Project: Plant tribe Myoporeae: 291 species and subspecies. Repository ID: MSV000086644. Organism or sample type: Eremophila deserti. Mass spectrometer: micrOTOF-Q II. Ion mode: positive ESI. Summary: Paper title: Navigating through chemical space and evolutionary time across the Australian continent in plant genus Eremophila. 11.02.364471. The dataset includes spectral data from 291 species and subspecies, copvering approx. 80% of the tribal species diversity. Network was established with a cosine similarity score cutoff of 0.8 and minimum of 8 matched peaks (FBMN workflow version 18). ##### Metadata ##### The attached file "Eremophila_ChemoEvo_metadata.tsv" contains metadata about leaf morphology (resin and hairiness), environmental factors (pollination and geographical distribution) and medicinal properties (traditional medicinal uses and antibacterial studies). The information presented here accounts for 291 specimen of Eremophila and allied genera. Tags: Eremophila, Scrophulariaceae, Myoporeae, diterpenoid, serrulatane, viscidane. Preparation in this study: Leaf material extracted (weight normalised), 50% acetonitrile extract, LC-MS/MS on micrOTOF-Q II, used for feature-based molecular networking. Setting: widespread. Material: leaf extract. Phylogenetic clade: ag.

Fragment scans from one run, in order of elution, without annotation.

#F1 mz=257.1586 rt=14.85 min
67.056 9
69.070 4
79.053 5
81.070 99
82.073 3
95.086 100
96.089 10
109.103 6
137.134 31
138.137 6

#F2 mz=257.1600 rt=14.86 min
67.058 7
69.071 8
79.053 5
81.070 84
82.072 9
95.086 100
96.091 6
109.103 5
137.133 39
138.137 5

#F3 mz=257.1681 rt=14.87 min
67.056 6
69.069 6
79.056 5
81.070 100
93.073 4
95.086 92
96.088 8
109.101 10
137.134 35
138.138 5

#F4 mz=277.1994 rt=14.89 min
67.054 16
69.071 17
79.054 71
81.074 17
91.056 18
93.070 100
95.088 17
107.086 41
121.103 34
135.116 25

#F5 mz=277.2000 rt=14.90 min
69.069 19
77.038 14
79.056 49
81.071 33
91.055 21
93.071 100
95.086 19
107.086 42
121.099 23
135.116 26

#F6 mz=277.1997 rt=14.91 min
67.054 14
79.054 55
81.069 22
91.055 16
93.072 100
95.086 23
105.072 16
107.087 35
121.101 26
135.116 14

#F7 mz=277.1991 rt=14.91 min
67.054 23
79.054 68
81.070 35
91.055 28
93.070 100
95.087 18
107.086 31
119.084 15
121.105 17
135.115 31

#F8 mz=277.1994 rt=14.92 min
67.054 22
79.055 73
81.072 19
91.056 26
93.070 100
95.086 30
107.086 30
109.100 16
121.100 35
135.116 41

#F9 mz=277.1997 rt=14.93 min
67.054 17
69.070 16
79.054 58
81.071 28
91.056 24
93.070 100
95.085 23
107.087 32
121.100 34
135.117 25

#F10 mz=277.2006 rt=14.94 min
67.055 17
79.056 34
81.071 23
91.055 26
93.070 100
94.069 13
95.087 16
107.086 66
121.102 35
135.116 23

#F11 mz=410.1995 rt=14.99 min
81.034 18
105.071 13
131.087 22
132.095 13
133.066 23
145.101 13
171.081 20
195.115 14
213.127 100
214.131 25

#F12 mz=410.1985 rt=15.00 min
81.034 20
131.086 27
132.095 13
133.065 26
145.102 19
171.082 20
185.131 15
195.116 26
213.128 100
214.132 21

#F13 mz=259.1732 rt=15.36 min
61.028 4
69.069 18
79.057 5
81.069 5
83.085 100
84.092 11
97.102 8
121.096 4
199.080 4

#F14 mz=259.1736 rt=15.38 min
61.030 2
69.071 18
71.083 3
81.068 4
83.086 100
84.091 11
95.086 2
97.102 25
98.106 3

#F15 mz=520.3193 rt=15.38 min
86.103 5
104.108 76
105.115 7
184.076 100
184.161 5
185.080 6
502.344 11
503.336 6

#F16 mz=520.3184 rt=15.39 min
104.107 85
105.111 9
153.139 5
184.074 100
185.079 7
194.154 5
321.120 5
337.296 5
389.049 5
502.331 10

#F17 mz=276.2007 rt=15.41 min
69.071 19
70.072 3
79.057 3
81.070 3
83.085 100
84.091 7
97.102 22
105.071 4
130.057 2

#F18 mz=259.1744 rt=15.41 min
69.070 34
71.084 4
81.069 6
83.086 100
84.090 5
97.102 17

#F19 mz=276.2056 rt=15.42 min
55.055 3
67.055 3
69.069 24
70.074 4
81.070 9
83.085 100
84.089 5
97.102 23
136.970 3
177.174 3

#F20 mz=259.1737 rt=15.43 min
69.071 28
81.070 5
83.086 100
84.089 9
97.101 25
98.104 2

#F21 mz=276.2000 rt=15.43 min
69.069 26
70.073 3
71.085 3
79.051 3
81.070 6
83.086 100
84.088 8
97.100 17
214.224 4

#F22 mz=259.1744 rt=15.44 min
69.070 27
70.076 2
71.085 3
81.072 6
83.086 100
84.088 5
97.102 21

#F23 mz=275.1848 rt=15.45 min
61.027 3
69.069 35
71.088 3
81.070 10
83.086 100
84.086 5
97.102 17
149.091 4

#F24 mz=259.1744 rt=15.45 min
69.070 23
81.068 6
83.086 100
84.089 5
97.103 18

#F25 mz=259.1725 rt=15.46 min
69.070 23
71.085 3
81.068 8
82.076 2
83.086 100
84.090 6
97.101 22
117.072 3

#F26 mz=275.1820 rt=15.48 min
67.053 6
69.070 30
71.084 8
81.067 8
83.086 100
84.087 7
97.102 26
105.067 13
108.084 6
183.082 8

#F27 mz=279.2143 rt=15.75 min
67.055 74
79.052 16
81.069 100
93.068 10
95.085 68
96.088 9
109.101 18
123.118 14
137.135 12
159.118 10

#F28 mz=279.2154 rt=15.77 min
67.055 55
79.052 18
81.071 100
93.071 19
95.087 93
107.085 10
109.102 36
121.101 9
123.116 17
131.086 9

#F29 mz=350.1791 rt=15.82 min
81.033 39
131.088 40
132.093 36
133.063 32
143.086 38
145.102 69
155.084 28
171.083 61
195.117 43
213.128 100

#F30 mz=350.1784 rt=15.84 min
81.034 27
131.086 35
132.095 43
143.086 25
145.102 47
157.100 23
171.082 47
185.134 22
195.119 22
213.128 100

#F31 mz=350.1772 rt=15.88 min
81.034 33
131.085 43
132.094 38
145.101 49
157.100 23
171.081 42
185.130 24
195.119 30
213.128 100
214.132 26

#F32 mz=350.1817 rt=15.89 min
81.033 42
119.084 25
131.085 42
132.095 36
143.087 33
145.103 44
171.082 45
185.132 34
195.117 33
213.130 100

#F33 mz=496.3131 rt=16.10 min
104.107 78
105.109 7
123.123 6
184.073 100

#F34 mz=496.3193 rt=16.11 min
86.098 6
104.107 81
137.123 4
166.056 4
184.076 100
185.081 9
478.333 6
479.309 5
479.407 5

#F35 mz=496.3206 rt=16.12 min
86.096 6
104.107 77
135.124 5
184.075 100
185.079 8
258.113 6
293.226 4
478.337 9
479.328 5

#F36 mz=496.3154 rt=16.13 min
86.115 3
104.108 79
105.111 7
184.074 100
185.090 7
186.080 3
258.120 4
313.264 5
478.332 6
479.337 6

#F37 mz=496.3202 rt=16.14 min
86.095 3
104.108 45
184.074 100
185.076 7
258.110 4
313.282 4
478.343 5
479.338 3

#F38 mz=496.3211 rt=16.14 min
60.080 2
86.098 5
104.106 60
105.114 6
184.073 100
185.078 4
258.107 4
478.332 4
479.334 3

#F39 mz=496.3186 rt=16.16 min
86.096 9
104.107 88
105.108 5
184.076 100
185.077 7
258.090 3
313.265 6
478.332 9
478.407 4
479.333 5

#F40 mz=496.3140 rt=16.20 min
86.095 8
104.108 76
105.109 6
125.001 3
184.074 100
185.075 7
258.104 6
313.276 5
478.347 9
479.335 3

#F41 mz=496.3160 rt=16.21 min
86.098 4
104.107 79
105.115 2
124.998 5
184.075 100
185.075 5
186.075 2
313.270 5
420.277 2
478.335 5

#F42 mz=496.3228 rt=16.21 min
86.100 3
104.108 69
105.113 3
125.004 3
184.074 100
185.080 4
258.110 2
313.275 4
478.320 5

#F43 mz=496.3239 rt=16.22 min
86.096 5
104.107 77
105.112 5
184.074 100
185.081 5
186.071 3
258.103 5
313.275 4
478.338 6
481.362 3

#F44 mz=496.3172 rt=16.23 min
86.100 4
104.107 78
105.112 3
125.006 3
137.119 2
184.074 100
185.076 5
258.104 2
313.270 5
478.329 6

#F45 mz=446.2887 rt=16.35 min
81.071 25
95.087 12
113.097 10
123.117 100
124.122 8
151.114 20
169.123 47
183.139 10
201.152 7
337.236 10

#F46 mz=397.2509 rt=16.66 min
81.077 6
82.077 10
95.084 13
107.108 7
123.118 100
124.115 7
133.112 7
151.116 12
201.163 14
229.148 7

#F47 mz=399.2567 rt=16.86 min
69.069 27
81.069 35
82.074 15
83.085 20
123.117 100
125.134 30
135.116 12
151.113 14
153.127 15
171.136 14

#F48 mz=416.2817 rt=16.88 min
69.069 29
81.069 28
83.084 15
95.087 7
123.117 100
124.119 10
125.134 28
151.110 11
213.145 9
339.255 9

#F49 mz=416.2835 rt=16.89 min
67.054 9
69.071 19
81.071 42
123.118 100
125.133 47
151.108 10
153.124 10
169.123 7
171.140 14
213.149 7

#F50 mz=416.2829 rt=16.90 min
67.054 9
69.069 18
81.071 41
83.085 8
123.116 100
124.121 10
125.134 29
151.113 15
153.129 9
171.140 12

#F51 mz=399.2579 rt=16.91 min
67.054 14
69.069 36
70.070 15
81.071 35
83.086 31
95.087 18
123.117 100
125.133 45
151.113 17
171.138 25

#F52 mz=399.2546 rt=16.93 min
67.056 14
69.069 38
81.070 48
83.087 19
95.087 12
123.119 100
124.121 10
125.132 29
153.130 11
213.144 11

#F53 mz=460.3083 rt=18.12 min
95.084 6
111.080 9
125.098 6
129.094 8
139.112 25
167.108 100
168.112 6
185.118 16
227.133 19
251.141 8

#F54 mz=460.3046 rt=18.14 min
83.087 13
129.091 17
133.098 7
139.115 10
149.098 6
151.114 7
167.107 100
168.111 9
185.118 22
227.129 22

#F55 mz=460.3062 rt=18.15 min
83.085 14
97.105 6
129.091 7
139.111 8
167.108 100
168.109 16
185.118 30
227.124 23
228.137 5
323.255 5

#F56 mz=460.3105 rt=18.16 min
83.087 13
97.101 6
125.094 7
129.093 12
139.111 20
167.107 100
167.163 7
168.110 11
185.118 32
227.134 28

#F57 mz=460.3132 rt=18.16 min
69.069 5
83.087 11
97.100 7
129.096 14
139.114 7
167.108 100
168.113 15
185.116 25
227.127 16
228.132 6

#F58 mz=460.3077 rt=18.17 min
83.087 14
111.081 6
129.093 9
139.110 9
151.113 7
167.108 100
168.112 9
185.118 15
227.128 39
323.253 6

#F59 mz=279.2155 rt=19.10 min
67.055 91
69.071 10
81.071 100
82.074 10
83.086 11
95.087 60
109.102 41
119.084 13
123.116 20
137.131 15

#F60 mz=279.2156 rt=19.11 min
67.055 52
81.070 100
82.071 11
93.071 9
95.087 80
107.088 15
109.102 42
123.118 25
131.090 8
135.116 8
